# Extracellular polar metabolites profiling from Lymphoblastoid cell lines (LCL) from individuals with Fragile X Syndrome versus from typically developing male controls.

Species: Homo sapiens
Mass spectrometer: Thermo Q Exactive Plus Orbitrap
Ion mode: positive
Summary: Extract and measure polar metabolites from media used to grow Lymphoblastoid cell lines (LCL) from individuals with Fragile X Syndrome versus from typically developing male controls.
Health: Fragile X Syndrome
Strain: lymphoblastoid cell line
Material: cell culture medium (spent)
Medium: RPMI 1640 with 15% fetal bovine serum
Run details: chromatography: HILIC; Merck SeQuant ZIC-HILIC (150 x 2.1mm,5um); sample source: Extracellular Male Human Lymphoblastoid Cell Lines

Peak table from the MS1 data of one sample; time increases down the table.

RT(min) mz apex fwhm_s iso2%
4.39 155.081 7.9e4 53 -
4.39 178.097 5.9e4 45 -
4.39 216.123 5.7e4 43 -
4.39 198.149 5.5e4 19 -
4.39 263.081 3.9e4 9 -
4.42 228.086 2.0e5 24 -
4.42 289.100 1.9e5 32 -
4.42 175.086 1.0e5 66 -
4.42 306.127 6.5e4 27 -
4.42 140.037 6.5e4 27 -
4.42 315.328 4.7e4 52 -
4.42 264.081 4.3e4 13 -
4.42 229.191 4.3e4 22 -
4.42 205.108 4.3e4 37 -
4.42 221.092 4.1e4 14 -
4.42 186.076 4.0e4 16 -
4.44 160.097 9.0e4 27 -
4.44 220.127 8.6e4 7 -
4.44 280.090 7.3e4 17 -
4.44 129.055 5.6e4 7 -
4.44 192.138 4.0e4 38 -
4.44 226.180 3.9e4 10 -
4.44 88.095 3.6e4 22 -
4.44 179.118 3.4e4 20 -
4.47 258.108 2.7e5 19 -
4.47 669.203 1.1e5 22 -
4.47 220.133 6.5e4 30 -
4.47 369.149 6.0e4 17 -
4.47 134.096 4.6e4 25 -
4.47 185.100 4.0e4 9 -
4.49 397.080 2.9e5 56 -
4.49 203.110 1.6e5 26 -
4.49 162.112 7.5e4 30 -
4.49 174.112 6.3e4 24 -
4.49 110.097 6.2e4 97 -
4.49 182.092 5.8e4 132 -
4.49 71.050 5.7e4 127 -
4.49 198.123 5.4e4 48 -
4.49 126.091 5.3e4 133 -
4.49 175.119 5.3e4 64 -
4.49 135.092 4.9e4 25 -
4.49 503.319 3.5e4 13 -
4.51 115.087 2.8e5 11 -
4.51 727.206 1.5e5 23 -
4.51 398.174 1.3e5 24 -
4.51 162.038 1.2e5 29 -
4.51 221.115 1.0e5 20 -
4.51 88.278 9.4e4 29 -
4.51 123.067 6.6e4 40 -
4.51 271.092 4.7e4 10 -
4.54 391.072 3.6e5 26 -
4.54 174.058 2.9e5 30 -
4.54 246.098 2.7e5 20 -
4.54 353.138 2.6e5 32 -
4.54 213.138 2.6e5 40 -
4.54 709.196 1.3e5 36 -
4.54 550.196 9.4e4 13 -
4.54 253.131 9.0e4 26 -
4.54 215.102 8.2e4 42 -
4.54 127.123 6.8e4 139 -
4.54 157.097 6.7e4 94 -
4.54 353.151 5.7e4 22 -
4.54 176.070 5.6e4 19 -
4.54 309.145 5.4e4 9 -
4.54 203.081 4.9e4 37 -
4.54 285.200 4.1e4 10 -
4.54 245.149 3.9e4 24 -
4.56 184.097 3.7e5 23 -
4.56 331.108 3.7e5 29 -
4.56 90.055 2.8e5 23 -
4.56 217.064 1.1e5 37 -
4.56 212.103 9.7e4 29 -
4.56 136.062 7.9e4 17 -
4.56 419.195 7.8e4 10 -
4.56 705.224 7.2e4 19 -
4.56 150.112 5.6e4 11 -
4.56 138.091 5.3e4 36 -
4.56 132.056 4.5e4 9 -
4.56 358.233 4.3e4 123 -
4.58 371.167 1.6e5 9 -
4.58 267.077 8.8e4 20 -
4.58 198.075 8.8e4 10 -
4.58 134.117 7.8e4 19 -
4.58 597.203 7.2e4 13 -
4.58 329.092 6.6e4 47 -
4.58 129.066 6.1e4 32 -
4.58 450.062 5.7e4 19 -
4.58 196.097 5.3e4 9 -
4.58 106.086 4.9e4 135 -
4.58 116.034 4.7e4 9 -
4.58 344.227 3.4e4 11 -
4.61 96.056 3.6e5 17 -
4.61 220.109 1.6e5 20 -
4.61 156.077 1.5e5 42 -
4.61 220.069 1.4e5 20 -
4.61 749.188 8.8e4 33 -
4.61 154.086 7.0e4 6 -
4.61 119.090 6.2e4 27 -
4.61 324.091 5.3e4 17 -
4.61 214.142 5.2e4 16 -
4.61 212.212 5.1e4 129 -
4.61 76.357 3.1e4 7 -
4.63 158.096 3.3e5 99 -
4.63 128.053 3.2e5 29 -
4.63 290.153 1.4e5 14 -
4.63 247.091 1.2e5 23 -
4.63 353.145 9.7e4 26 -
4.63 127.050 7.7e4 33 -
4.63 252.090 7.0e4 21 -
4.63 409.174 6.6e4 13 -
4.63 230.248 6.6e4 7 -
4.63 108.056 5.6e4 13 -
4.63 146.154 4.5e4 9 -
4.66 358.154 1.4e5 17 -
4.68 199.084 3.1e5 21 -
4.68 264.124 2.9e5 33 -
4.68 198.097 2.0e5 21 -
4.68 177.102 1.0e5 33 -
4.68 220.132 9.6e4 19 -
4.68 347.082 9.0e4 36 -
4.68 423.188 8.9e4 16 -
4.68 172.169 7.3e4 172 -
4.68 198.071 6.9e4 10 -
4.68 189.069 6.2e4 32 -
4.68 156.102 6.1e4 36 -
4.70 181.080 1.4e5 20 -
4.70 198.095 1.3e5 19 -
4.70 311.132 1.3e5 36 -
4.70 184.060 1.1e5 21 -
4.70 211.082 6.6e4 21 -
4.70 179.118 4.5e4 10 -
4.73 146.117 1.9e5 29 -
4.73 370.153 6.1e4 10 -
4.73 328.138 5.8e4 21 -
4.73 406.072 5.1e4 13 -
4.75 311.122 3.2e5 37 -
4.75 261.105 2.3e5 42 -
4.75 325.121 1.5e5 14 -
4.75 127.098 1.1e5 16 -
4.75 102.066 8.8e4 61 -
4.75 412.115 6.9e4 23 -
4.75 467.194 6.4e4 19 -
4.78 422.185 2.7e5 20 -
4.78 311.146 1.8e5 19 -
4.78 228.122 1.6e5 13 -
4.78 325.153 1.5e5 26 -
4.78 247.144 1.5e5 14 -
4.78 468.170 1.3e5 11 -
4.78 184.206 9.2e4 32 -
4.78 265.117 7.7e4 42 -
4.78 142.097 7.0e4 36 -
4.78 315.275 6.9e4 11 -
4.78 598.347 6.8e4 9 -
4.78 326.145 6.1e4 13 -
4.78 205.133 5.9e4 20 -
4.78 417.376 5.8e4 11 -
4.78 99.043 5.7e4 11 -
4.80 398.083 6.9e4 40 -
4.80 160.983 5.7e4 59 -
4.82 86.072 3.2e5 10 -
4.82 152.082 2.4e5 57 -
4.82 335.174 1.9e5 26 -
4.82 155.092 1.8e5 13 -
4.82 136.076 1.5e5 46 -
4.82 139.069 1.1e5 23 -
4.82 240.142 8.7e4 19 -
4.82 165.077 5.8e4 11 -
4.85 114.105 2.7e5 19 -
4.85 279.116 2.5e5 47 -
4.85 339.140 2.4e5 14 -
4.85 152.022 2.1e5 19 -
4.85 180.138 2.0e5 52 -
4.85 249.107 1.6e5 13 -
4.85 141.983 8.4e4 14 -
4.85 130.162 8.1e4 13 -
4.85 259.190 7.0e4 54 -
4.85 309.107 6.2e4 17 -
4.85 113.082 5.6e4 40 -
4.85 690.214 5.1e4 13 -
4.87 128.071 2.4e5 36 -
4.87 171.153 6.3e4 10 -
4.87 147.055 6.0e4 49 -
4.90 226.082 3.5e5 17 -
4.90 91.055 3.2e5 16 -
4.90 222.079 2.0e5 24 -
4.90 170.092 1.6e5 21 -
4.90 114.028 1.1e5 7 -
4.90 85.029 1.1e5 17 -
4.90 156.065 7.8e4 23 -
4.90 259.089 7.1e4 20 -
4.90 162.102 6.5e4 9 -
4.90 98.984 5.9e4 40 -
4.90 98.080 5.7e4 30 -
4.90 76.357 4.4e4 9 -
4.92 215.139 3.5e5 20 -
4.92 156.138 1.1e5 49 -
4.92 84.056 8.5e4 59 -
4.92 381.110 7.0e4 26 -
4.94 248.064 8.9e4 13 -
4.94 242.158 8.2e4 17 -
4.94 208.071 6.0e4 10 -
4.94 105.111 5.9e4 66 -
4.94 121.065 5.0e4 13 -
4.94 174.112 4.8e4 14 -
4.94 177.076 4.7e4 11 -
4.97 131.049 3.3e5 13 -
4.97 190.086 3.3e5 13 -
4.97 107.049 2.5e5 13 -
4.97 244.097 1.9e5 11 -
4.97 121.078 1.2e5 6 -
4.97 304.058 1.2e5 16 -
4.97 192.102 9.0e4 36 -
4.97 387.084 8.6e4 13 -
4.97 167.084 7.1e4 10 -
4.97 263.032 6.8e4 13 -
4.97 145.097 6.8e4 30 -
4.97 124.076 6.2e4 10 -
4.97 105.070 6.1e4 20 -
4.97 245.128 6.1e4 6 -
4.97 219.032 5.5e4 14 -
4.97 136.062 5.0e4 11 -
4.97 135.092 4.4e4 24 -
4.97 232.118 4.2e4 24 -
4.99 166.079 2.0e5 10 -
4.99 196.073 1.6e5 17 -
4.99 166.081 1.4e5 9 -
4.99 207.113 1.1e5 10 -
4.99 409.066 1.0e5 11 -
4.99 320.096 7.9e4 9 -
4.99 261.121 6.7e4 13 -
4.99 102.047 5.7e4 9 -
4.99 280.119 5.5e4 36 -
4.99 184.108 5.2e4 33 -
4.99 93.070 3.9e4 10 -
5.01 136.087 2.6e5 37 -
5.01 120.077 1.6e5 14 -
5.01 120.085 1.6e5 13 -
5.01 359.326 1.3e5 19 -
5.01 166.097 1.3e5 26 -
5.01 403.425 1.0e5 54 -
5.01 397.110 9.6e4 9 -
5.01 250.042 7.4e4 16 -
5.01 178.108 6.9e4 33 -
5.01 193.108 6.6e4 37 -
5.01 164.082 6.3e4 44 -
5.01 136.112 6.2e4 46 -
5.01 201.196 6.1e4 14 -
5.01 165.138 5.7e4 27 -
5.01 167.118 5.7e4 39 -
5.01 198.124 5.6e4 43 -
5.01 189.113 5.3e4 34 -
5.01 148.076 5.2e4 16 -
5.01 119.090 5.1e4 26 -
5.04 230.158 2.2e5 20 -
5.04 276.144 1.7e5 20 -
5.04 175.119 9.8e4 14 -
5.04 180.099 9.0e4 11 -
5.04 188.092 9.0e4 36 -
5.04 269.074 8.0e4 7 -
5.04 326.377 7.8e4 41 -
5.04 277.100 4.8e4 21 -
5.04 358.233 4.1e4 13 -
5.06 146.980 2.6e5 19 -
5.06 238.071 2.4e5 23 -
5.06 144.065 1.1e5 43 -
5.06 242.113 8.5e4 27 -
5.06 109.101 5.5e4 33 -
5.06 169.072 4.9e4 19 -
5.06 263.081 4.0e4 9 -
5.06 150.091 3.8e4 13 -
5.09 341.156 2.2e5 20 -
5.09 444.125 7.8e4 24 -
5.09 185.092 7.7e4 24 -
5.09 113.047 6.9e4 7 -
5.09 153.077 6.7e4 41 -
5.09 189.073 6.2e4 10 -
5.09 165.102 6.1e4 11 -
5.09 339.263 4.5e4 31 -
5.09 218.103 4.5e4 11 -
5.11 294.154 2.6e5 21 -
5.11 214.071 9.6e4 24 -
5.11 181.108 6.3e4 29 -
5.11 191.093 4.7e4 36 -
5.11 399.250 4.3e4 10 -
5.11 213.094 3.5e4 11 -
5.13 151.097 1.4e5 61 -
5.13 144.927 1.0e5 19 -
5.13 302.123 8.4e4 11 -
5.13 168.065 7.9e4 37 -
5.13 156.042 6.4e4 29 -
5.13 159.028 6.3e4 23 -
5.13 182.092 6.1e4 40 -
5.13 138.091 4.1e4 14 -
5.13 90.055 3.8e4 16 -
5.16 112.046 1.3e5 7 -
5.16 126.055 9.7e4 80 -
5.16 130.097 7.7e4 30 -
5.16 227.139 7.5e4 20 -
5.16 190.126 4.8e4 17 -
5.16 173.165 4.8e4 33 -
5.16 133.133 4.7e4 16 -
5.16 101.060 4.3e4 36 -
5.16 230.247 4.2e4 21 -
5.16 127.050 4.2e4 21 -
5.18 139.098 1.3e5 29 -
5.18 133.043 1.2e5 11 -
5.18 164.067 9.2e4 70 -
5.18 285.200 5.2e4 31 -
5.18 121.040 3.6e4 14 -
5.21 132.056 4.4e4 11 -
5.21 75.094 4.1e4 20 -
5.23 113.048 3.1e5 14 -
5.23 203.102 6.5e4 24 -
5.23 183.068 6.0e4 11 -
5.23 71.069 4.4e4 21 -
5.23 177.077 4.4e4 13 -
5.23 358.233 3.9e4 9 -
5.23 213.159 3.8e4 29 -
5.25 477.170 9.6e4 17 -
5.25 94.040 7.8e4 16 -
5.25 206.048 5.9e4 13 -
5.25 203.971 4.8e4 13 -
5.25 88.095 4.7e4 24 -
5.25 117.066 4.0e4 24 -
5.25 126.075 3.1e4 14 -
5.28 208.064 1.7e5 21 -
5.28 120.102 9.8e4 16 -
5.28 138.055 6.1e4 46 -
5.28 339.141 5.4e4 10 -
5.28 139.018 5.2e4 36 -
5.30 266.053 2.3e5 21 -
5.30 129.139 1.4e5 33 -
5.30 201.975 9.8e4 20 -
5.30 192.944 6.8e4 14 -
5.30 234.114 6.8e4 9 -
5.30 286.150 6.0e4 20 -
5.30 95.024 5.4e4 14 -
5.32 112.047 1.5e5 9 -
5.32 172.097 1.4e5 26 -
5.32 272.999 6.4e4 11 -
5.32 135.066 5.5e4 23 -
5.32 124.076 4.9e4 27 -
5.32 229.011 4.2e4 7 -
5.32 354.119 4.1e4 14 -
5.35 127.123 1.5e5 20 -
5.35 426.075 5.8e4 10 -
5.35 186.008 5.4e4 31 -
5.35 202.973 4.4e4 10 -
5.35 101.116 3.5e4 13 -
5.37 262.164 1.6e5 21 -
5.37 485.198 1.1e5 10 -
5.37 168.149 8.4e4 43 -
5.37 213.123 7.2e4 20 -
5.37 342.319 5.3e4 47 -
5.37 74.099 4.9e4 24 -
5.37 128.053 4.7e4 13 -
5.37 81.058 4.3e4 26 -
5.37 520.374 3.6e4 14 -
5.40 107.967 2.6e5 23 -
5.40 192.065 2.1e5 14 -
5.40 292.043 1.5e5 13 -
5.40 157.061 5.6e4 21 -
5.40 251.017 5.5e4 11 -
5.40 81.070 4.0e4 23 -
5.40 196.108 3.4e4 11 -
5.40 154.122 2.9e4 17 -
5.42 258.108 2.5e5 13 -
5.42 494.174 5.9e4 6 -
5.42 76.357 5.5e4 16 -
5.42 382.111 5.2e4 7 -
5.42 159.084 4.5e4 13 -
5.42 114.980 4.4e4 10 -
5.42 99.067 4.2e4 26 -
5.42 148.993 4.1e4 14 -
5.44 176.066 1.2e5 17 -
5.44 280.090 9.9e4 13 -
5.44 193.095 6.4e4 16 -
5.44 271.072 6.2e4 26 -
5.44 222.087 5.5e4 10 -
5.44 185.048 5.3e4 13 -
5.44 86.090 4.5e4 10 -
5.44 236.124 3.7e4 9 -
5.44 165.062 3.2e4 14 -
5.47 341.098 2.9e5 13 -
5.47 269.124 2.3e5 14 -
5.47 133.100 2.2e5 9 -
5.47 272.070 1.8e5 14 -
5.47 709.196 1.0e5 16 -
5.47 176.092 1.0e5 16 -
5.47 183.113 1.0e5 20 -
5.47 181.014 6.7e4 36 -
5.47 144.096 5.5e4 10 -
5.47 320.119 5.5e4 7 -
5.47 181.097 4.8e4 23 -
5.47 225.123 4.3e4 16 -
5.49 98.060 1.0e5 19 -
5.49 221.092 9.9e4 11 -
5.49 343.093 8.8e4 17 -
5.49 203.081 8.5e4 14 -
5.49 450.210 6.2e4 9 -
